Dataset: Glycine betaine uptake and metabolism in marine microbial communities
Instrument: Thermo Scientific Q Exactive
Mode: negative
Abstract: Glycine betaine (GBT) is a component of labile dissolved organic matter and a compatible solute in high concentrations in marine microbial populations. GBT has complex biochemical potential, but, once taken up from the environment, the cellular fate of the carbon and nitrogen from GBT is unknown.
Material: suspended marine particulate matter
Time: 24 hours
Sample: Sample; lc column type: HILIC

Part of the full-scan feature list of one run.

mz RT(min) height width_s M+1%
275.062 9.91 1.2e5 7 -
71.013 9.93 8.9e5 12 -
291.067 9.93 1.3e5 9 -
60.870 9.94 8.3e5 5 -
205.159 9.94 1.7e5 32 -
61.036 9.97 2.9e5 12 -
129.091 9.97 1.7e5 49 -
63.999 9.99 1.4e5 5 -
102.055 10.00 1.6e5 27 -
61.027 10.02 3.8e5 27 -
167.057 10.02 1.3e5 8 -
117.928 10.02 9.9e4 17 -
60.957 10.04 3.2e5 12 -
116.933 10.04 1.3e5 28 -
61.003 10.05 3.6e5 12 -
80.010 10.07 1.9e5 39 -
228.932 10.08 1.3e5 31 -
222.915 10.10 1.4e5 11 -
173.081 10.11 4.3e5 11 -
150.066 10.11 3.2e5 12 -
114.935 10.11 2.8e5 37 -
225.089 10.11 1.4e5 8 -
162.959 10.11 1.4e5 16 -
238.948 10.11 1.3e5 8 -
131.035 10.13 7.2e5 5 -
130.040 10.13 7.0e5 6 -
121.051 10.13 5.4e5 8 -
171.067 10.13 5.2e5 6 -
105.045 10.13 5.0e5 7 -
133.051 10.13 4.7e5 9 -
148.051 10.13 4.6e5 9 -
159.067 10.13 4.6e5 5 -
157.051 10.13 4.5e5 11 -
118.040 10.13 4.4e5 8 -
186.078 10.13 3.1e5 7 -
144.056 10.13 2.4e5 6 -
162.066 10.13 2.3e5 6 -
198.078 10.13 2.3e5 5 -
189.077 10.13 2.2e5 6 -
414.163 10.13 2.2e5 13 -
119.060 10.13 8.0e4 6 -
120.056 10.14 5.4e5 7 -
117.091 10.14 1.0e5 8 -
245.043 10.16 8.9e5 14 -
68.013 10.16 3.0e5 22 -
97.039 10.16 2.2e5 4 -
88.003 10.16 1.8e5 75 -
85.028 10.16 1.6e5 11 -
80.916 10.16 1.4e5 16 -
293.176 10.16 1.4e5 7 -
91.029 10.17 7.8e5 6 -
122.035 10.17 3.5e5 7 -
61.027 10.17 3.4e5 14 -
175.061 10.17 3.4e5 7 -
124.051 10.17 2.4e5 14 -
280.906 10.17 9.5e4 5 -
60.979 10.19 3.3e5 17 -
61.017 10.20 5.4e5 12 -
246.930 10.20 1.7e5 31 -
125.899 10.20 9.0e4 11 -
76.990 10.22 1.4e5 16 -
60.870 10.23 6.7e5 11 -
157.122 10.23 3.6e5 92 -
92.049 10.23 1.5e5 12 -
115.039 10.25 1.8e5 55 -
71.013 10.25 1.4e5 15 -
61.027 10.26 2.5e5 4 -
116.933 10.26 1.9e5 6 -
227.901 10.32 2.1e5 23 -
75.993 10.32 1.6e5 8 -
128.034 10.32 1.4e5 6 -
60.979 10.37 3.2e5 41 -
61.010 10.37 2.0e5 14 -
195.051 10.37 1.5e5 11 -
78.918 10.38 1.6e5 12 -
135.029 10.38 1.5e5 8 -
103.998 10.38 9.6e4 7 -
91.029 10.40 7.8e5 5 -
131.035 10.40 5.3e5 4 -
157.051 10.40 4.3e5 5 -
171.067 10.40 3.9e5 12 -
118.040 10.40 3.3e5 12 -
124.051 10.40 2.0e5 15 -
147.067 10.40 1.6e5 15 -
79.956 10.40 1.4e5 10 -
293.176 10.40 1.1e5 11 -
132.056 10.41 9.3e5 4 -
109.040 10.41 8.7e5 11 -
145.051 10.41 5.6e5 5 -
121.051 10.41 4.3e5 5 -
92.024 10.41 4.2e5 5 -
120.056 10.41 3.7e5 13 -
91.021 10.41 3.3e5 186 -
134.035 10.41 3.1e5 5 -
186.078 10.41 2.3e5 11 -
80.010 10.41 2.1e5 69 -
138.066 10.41 1.9e5 5 -
95.024 10.41 1.9e5 15 -
110.035 10.41 1.7e5 9 -
129.055 10.41 8.6e4 12 -
